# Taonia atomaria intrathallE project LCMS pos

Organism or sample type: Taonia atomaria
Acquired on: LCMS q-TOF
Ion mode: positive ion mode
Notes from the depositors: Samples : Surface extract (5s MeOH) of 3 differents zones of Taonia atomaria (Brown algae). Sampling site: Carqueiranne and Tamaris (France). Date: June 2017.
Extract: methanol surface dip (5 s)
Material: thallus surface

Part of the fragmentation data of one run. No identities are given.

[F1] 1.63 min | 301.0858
80.9471 10
143.0199 12
145.0084 16
159.0251 10
171.0216 17
177.0323 10
189.0363 12
205.0695 12
229.0309 13
253.0501 18
259.1666 17
261.0600 38
263.0154 25
301.0899 100

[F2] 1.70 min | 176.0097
78.9971 15
88.9820 5
97.0076 44
106.9916 66
110.0089 7
116.9762 55
120.0238 9
125.0025 100
128.0195 10
130.0077 9
143.0133 7
146.0299 13
148.0187 36
152.9978 7

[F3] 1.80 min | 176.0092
78.9972 13
97.0079 51
106.9920 88
110.0078 7
116.9759 80
120.0236 8
123.0136 9
125.0022 100
130.0080 11
143.0122 7
146.0289 15
148.0186 40
158.0018 9
176.0119 9

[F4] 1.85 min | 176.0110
78.9969 18
97.0077 42
106.9919 88
110.0092 6
116.9763 65
118.0347 5
120.0235 13
125.0024 100
128.0189 6
130.0084 9
146.0298 8
148.0189 41
152.9970 6
176.0132 7

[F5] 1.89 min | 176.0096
78.9969 14
88.9809 7
97.0075 46
106.9918 72
110.0086 5
116.9760 62
120.0242 7
125.0022 100
130.0082 8
134.9868 6
146.0298 14
148.0181 37
158.0030 7
176.0131 9

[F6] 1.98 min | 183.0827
55.0538 17
57.0336 22
61.0283 18
69.0333 100
71.0490 9
81.0330 7
83.0494 34
84.9604 7
85.0285 27
97.9690 21
99.0445 9
111.0440 6
131.9739 19
154.9895 7

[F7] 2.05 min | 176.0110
78.9967 21
88.9820 6
97.0077 49
106.9917 70
116.9762 69
120.0230 10
125.0020 100
130.0080 10
134.9867 7
146.0299 7
148.0181 45
152.9976 6
158.0031 5
176.0127 6

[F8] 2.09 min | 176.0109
72.9865 5
78.9970 17
88.9809 4
97.0075 56
106.9918 79
116.9760 65
120.0235 7
125.0023 100
130.0072 10
134.9861 5
148.0187 41
152.9967 8
158.0017 7
176.0129 6

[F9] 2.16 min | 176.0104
78.9969 21
88.9812 6
97.0078 50
106.9919 80
116.9760 69
120.0234 9
125.0022 100
130.0074 10
143.0130 5
148.0183 40
152.9978 6
158.0027 6
176.0135 10

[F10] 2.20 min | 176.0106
63.0021 5
72.9862 6
78.9969 16
97.0079 52
106.9917 79
116.9760 72
120.0233 10
125.0022 100
130.0075 9
143.0132 5
146.0295 6
148.0181 39
152.9966 6
176.0130 10

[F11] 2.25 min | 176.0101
72.9865 7
78.9969 28
97.0077 57
106.9919 84
116.9760 64
120.0231 13
125.0025 100
130.0077 12
143.0132 6
146.0286 5
148.0183 38
152.9975 8
158.0026 8
176.0121 5

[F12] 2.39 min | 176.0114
72.9860 7
78.9971 19
88.9811 5
97.0078 61
106.9919 87
116.9762 82
120.0235 8
125.0026 100
130.0074 10
134.9861 5
148.0190 39
152.9980 6
158.0047 5
176.0137 7
